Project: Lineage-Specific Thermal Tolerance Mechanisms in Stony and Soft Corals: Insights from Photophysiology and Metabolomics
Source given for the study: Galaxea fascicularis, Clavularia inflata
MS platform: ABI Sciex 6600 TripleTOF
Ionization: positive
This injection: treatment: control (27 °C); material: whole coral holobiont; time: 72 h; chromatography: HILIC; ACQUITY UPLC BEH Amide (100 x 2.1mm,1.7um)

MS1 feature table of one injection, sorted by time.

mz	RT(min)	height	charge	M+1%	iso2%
126.103	4.07	4.6e6	-	-	-
130.086	4.07	2.7e6	-	-	-
192.102	4.07	1.7e6	-	-	-
72.081	4.07	1.6e6	-	-	-
153.114	4.07	1.3e6	-	-	-
165.113	4.07	1.2e6	-	-	-
187.108	4.07	1.1e6	-	-	-
324.239	4.08	1.7e6	-	-	-
168.124	4.10	1.7e6	-	-	-
112.076	4.10	1.3e6	-	-	-
660.252	4.11	1.2e6	-	-	-
811.325	4.11	1.1e6	-	-	-
227.139	4.11	1.1e6	-	-	-
433.182	4.12	5.8e6	1	19	-
297.185	4.12	4.3e6	1	20	-
541.222	4.12	4.2e6	1	23	-
447.197	4.12	3.9e6	1	21	-
464.166	4.12	2.6e6	-	-	-
558.229	4.12	2.0e6	1	27	-
791.317	4.12	1.7e6	-	-	-
315.195	4.12	1.7e6	-	-	-
410.233	4.12	1.6e6	-	-	-
430.190	4.12	1.4e6	-	-	-
572.245	4.12	1.3e6	-	-	-
797.309	4.12	1.1e6	-	-	-
385.180	4.12	1.1e6	-	-	-
526.202	4.12	1.0e6	-	-	-
177.066	4.14	3.0e6	-	-	-
112.051	4.14	2.0e6	-	-	-
93.037	4.15	1.5e7	1	4	5
181.097	4.15	7.0e6	-	-	-
216.098	4.15	2.1e6	-	-	-
162.055	4.15	2.0e6	-	-	-
114.091	4.15	1.8e6	-	-	-
437.324	4.16	8.3e6	1	22	-
214.191	4.16	4.2e6	-	-	-
196.094	4.18	3.2e6	-	-	-
225.207	4.18	2.7e6	1	13	-
175.110	4.18	1.2e6	-	-	-
98.097	4.19	6.8e6	-	-	-
